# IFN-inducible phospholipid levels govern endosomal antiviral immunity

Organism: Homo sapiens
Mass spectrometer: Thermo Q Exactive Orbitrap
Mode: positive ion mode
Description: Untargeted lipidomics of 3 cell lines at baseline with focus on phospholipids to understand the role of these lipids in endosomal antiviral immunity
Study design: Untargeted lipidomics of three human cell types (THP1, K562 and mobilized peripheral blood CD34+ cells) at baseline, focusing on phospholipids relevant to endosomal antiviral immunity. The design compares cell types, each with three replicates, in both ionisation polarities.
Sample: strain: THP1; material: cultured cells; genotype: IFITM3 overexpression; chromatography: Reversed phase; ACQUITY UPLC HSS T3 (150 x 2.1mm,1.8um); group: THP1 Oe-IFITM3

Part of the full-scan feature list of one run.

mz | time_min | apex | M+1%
210.2044 | 9.90 | 3.0e4 | -
817.5833 | 9.90 | 2.8e4 | -
1435.0876 | 9.90 | 1.6e5 | -
1442.0933 | 9.90 | 1.4e5 | 96
300.9459 | 9.90 | 1.1e5 | -
385.3459 | 9.90 | 1.0e5 | -
835.6879 | 9.90 | 1.0e5 | 47
202.9690 | 9.90 | 9.9e4 | -
1309.8341 | 9.90 | 7.1e4 | -
218.9430 | 9.90 | 6.9e4 | -
448.9783 | 9.90 | 5.8e4 | -
382.9489 | 9.90 | 5.4e4 | -
546.9552 | 9.90 | 4.5e4 | -
1448.1381 | 9.90 | 4.3e4 | -
206.9919 | 9.90 | 4.1e4 | -
268.9980 | 9.93 | 2.8e5 | -
284.9719 | 9.93 | 2.8e5 | -
186.9951 | 9.93 | 1.8e5 | -
1468.1104 | 9.93 | 1.7e5 | 84
858.5530 | 9.93 | 1.1e5 | -
136.9400 | 9.93 | 9.9e4 | -
1477.1409 | 9.93 | 8.6e4 | -
876.5230 | 9.93 | 7.0e4 | -
366.9750 | 9.93 | 6.5e4 | -
825.6463 | 9.93 | 6.2e4 | -
351.0012 | 9.93 | 4.8e4 | -
140.1046 | 9.93 | 3.4e4 | -
827.6442 | 9.93 | 2.0e5 | -
1464.1375 | 9.93 | 2.0e5 | 94
877.5255 | 9.93 | 1.5e5 | 62
772.0735 | 9.93 | 1.4e5 | -
1474.0588 | 9.93 | 1.2e5 | -
847.6930 | 9.93 | 1.2e5 | 84
761.1685 | 9.93 | 1.0e5 | 59
789.0455 | 9.93 | 1.0e5 | 126
583.5082 | 9.93 | 8.8e4 | -
1448.0425 | 9.93 | 7.8e4 | -
864.5659 | 9.93 | 7.4e4 | 66
220.6373 | 9.93 | 4.9e4 | -
1418.0900 | 9.93 | 4.9e4 | -
